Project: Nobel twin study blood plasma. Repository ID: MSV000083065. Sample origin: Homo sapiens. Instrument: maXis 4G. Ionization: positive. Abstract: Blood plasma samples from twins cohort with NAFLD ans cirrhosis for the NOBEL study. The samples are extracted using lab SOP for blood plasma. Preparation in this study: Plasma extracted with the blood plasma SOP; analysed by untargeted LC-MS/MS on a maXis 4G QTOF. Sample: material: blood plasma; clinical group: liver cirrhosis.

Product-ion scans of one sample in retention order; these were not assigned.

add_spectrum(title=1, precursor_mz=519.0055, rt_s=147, ms2=[(507.5012, 100), (498.4981, 98), (283.0075, 30), (275.0194, 22), (424.9507, 21), (371.0570, 20), (447.9720, 20), (516.5085, 19), (345.1102, 19), (467.4081, 19)])

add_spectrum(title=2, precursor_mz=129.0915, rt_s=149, ms2=[(129.0907, 100), (84.0823, 18), (83.0841, 15), (111.0817, 12), (110.0591, 12), (126.0476, 11), (115.0220, 11), (97.9942, 9), (111.9706, 5), (102.0153, 4)])

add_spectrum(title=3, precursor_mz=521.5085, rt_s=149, ms2=[(507.4963, 100), (498.4888, 65), (508.0032, 43), (451.4864, 30), (322.8997, 22), (213.0953, 20), (499.0780, 20), (291.1485, 19), (499.4935, 19), (247.9355, 16)])

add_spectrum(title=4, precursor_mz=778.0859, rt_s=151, ms2=[(693.9914, 100), (736.0314, 40), (561.9531, 29), (741.0024, 23), (411.3895, 22), (737.0707, 21), (289.1538, 20), (185.9538, 19), (582.4863, 18), (598.4666, 18)])

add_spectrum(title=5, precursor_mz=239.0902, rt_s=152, ms2=[(239.0893, 100), (144.9613, 13), (192.0036, 13), (170.0466, 12), (123.0831, 12), (183.0689, 12), (125.1353, 11), (127.9564, 10), (163.0286, 10), (123.0444, 10)])

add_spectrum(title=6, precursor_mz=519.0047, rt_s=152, ms2=[(498.4883, 100), (507.5046, 45), (510.0087, 25), (508.0034, 24), (229.9252, 24), (342.9254, 21), (516.7489, 20), (234.9391, 18), (163.9695, 16), (303.1431, 16)])

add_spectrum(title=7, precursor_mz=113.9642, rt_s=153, ms2=[(113.9659, 100), (90.9466, 16), (97.0683, 12), (95.0421, 10), (108.9592, 10), (79.0184, 9), (83.0597, 8)])

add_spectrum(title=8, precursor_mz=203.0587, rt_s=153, ms2=[(203.0558, 100), (145.0669, 89), (185.0470, 39), (146.0698, 35), (102.0585, 32), (167.1074, 22), (150.0622, 21), (186.0440, 21), (84.0427, 20), (181.1278, 19)])

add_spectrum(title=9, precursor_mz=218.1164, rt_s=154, ms2=[(218.1176, 100), (143.0158, 10), (159.9660, 4), (129.0289, 3), (139.0666, 3), (145.0613, 3), (201.1014, 3), (138.0609, 3), (107.0493, 3), (152.9992, 3)])

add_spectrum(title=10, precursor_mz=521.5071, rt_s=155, ms2=[(507.4999, 100), (498.4986, 65), (480.4893, 29), (95.0108, 28), (498.9933, 20), (177.0719, 18), (424.0951, 17), (293.2207, 16), (299.9262, 15), (158.9180, 13)])

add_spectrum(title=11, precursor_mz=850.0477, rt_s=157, ms2=[(808.0008, 100), (808.9979, 22), (850.0457, 20), (245.9351, 7), (451.9541, 5), (810.0052, 5), (234.9658, 4), (675.9815, 4), (155.9831, 4), (232.9201, 4)])

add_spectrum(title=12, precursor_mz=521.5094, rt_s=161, ms2=[(507.4924, 100), (498.4993, 51), (508.4989, 40), (328.1921, 30), (346.2013, 27), (375.9274, 25), (254.9866, 24), (442.4750, 23), (499.4918, 22), (412.4822, 21)])
